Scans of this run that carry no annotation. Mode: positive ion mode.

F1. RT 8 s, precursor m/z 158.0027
# +++ (30-100%)
125.002
# ++ (10-30%)
129.979,111.968,106.992,97.007
# + (0-10%)
88.952,78.997,72.081

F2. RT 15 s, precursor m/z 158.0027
# +++ (30-100%)
125.002
# ++ (10-30%)
106.992,97.007
# + (0-10%)
129.979,111.968,78.997,72.081

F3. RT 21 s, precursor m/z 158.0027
# +++ (30-100%)
125.002
# ++ (10-30%)
106.992,97.007
# + (0-10%)
129.979,111.968,78.997

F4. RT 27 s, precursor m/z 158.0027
# +++ (30-100%)
125.002
# ++ (10-30%)
106.992,97.007
# + (0-10%)
129.979,111.968,78.997

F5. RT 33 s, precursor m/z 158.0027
# +++ (30-100%)
125.002
# ++ (10-30%)
106.992,97.007
# + (0-10%)
129.978,111.968,78.997

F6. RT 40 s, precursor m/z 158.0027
# +++ (30-100%)
125.002
# ++ (10-30%)
106.992,97.007
# + (0-10%)
129.979,111.968,78.997

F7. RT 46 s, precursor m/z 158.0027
# +++ (30-100%)
125.002
# ++ (10-30%)
106.992,97.007
# + (0-10%)
78.997

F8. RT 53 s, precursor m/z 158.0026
# +++ (30-100%)
125.002
# ++ (10-30%)
106.992,97.007
# + (0-10%)
78.997

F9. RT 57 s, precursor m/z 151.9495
# +++ (30-100%)
107.959
# ++ (10-30%)
147.030,129.020,101.025
# + (0-10%)
128.019,125.971,119.036,106.004

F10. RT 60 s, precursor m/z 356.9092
# +++ (30-100%)
300.990,282.979,90.977
# ++ (10-30%)
296.995,264.969,220.934,201.007,182.996,162.991,161.012,149.012,144.981,143.001
# + (0-10%)
288.922

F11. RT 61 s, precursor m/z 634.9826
# +++ (30-100%)
363.033
# ++ (10-30%)
453.003,439.142
# + (0-10%)
461.121,431.020,364.037,232.947,80.948

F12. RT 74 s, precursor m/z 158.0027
# +++ (30-100%)
125.002
# ++ (10-30%)
106.992,97.007
# + (0-10%)
111.968,78.997

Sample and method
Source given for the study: environmental samples
Method: laboratory 16
Extract: PPL solid-phase extraction
Material: algae extract
Project: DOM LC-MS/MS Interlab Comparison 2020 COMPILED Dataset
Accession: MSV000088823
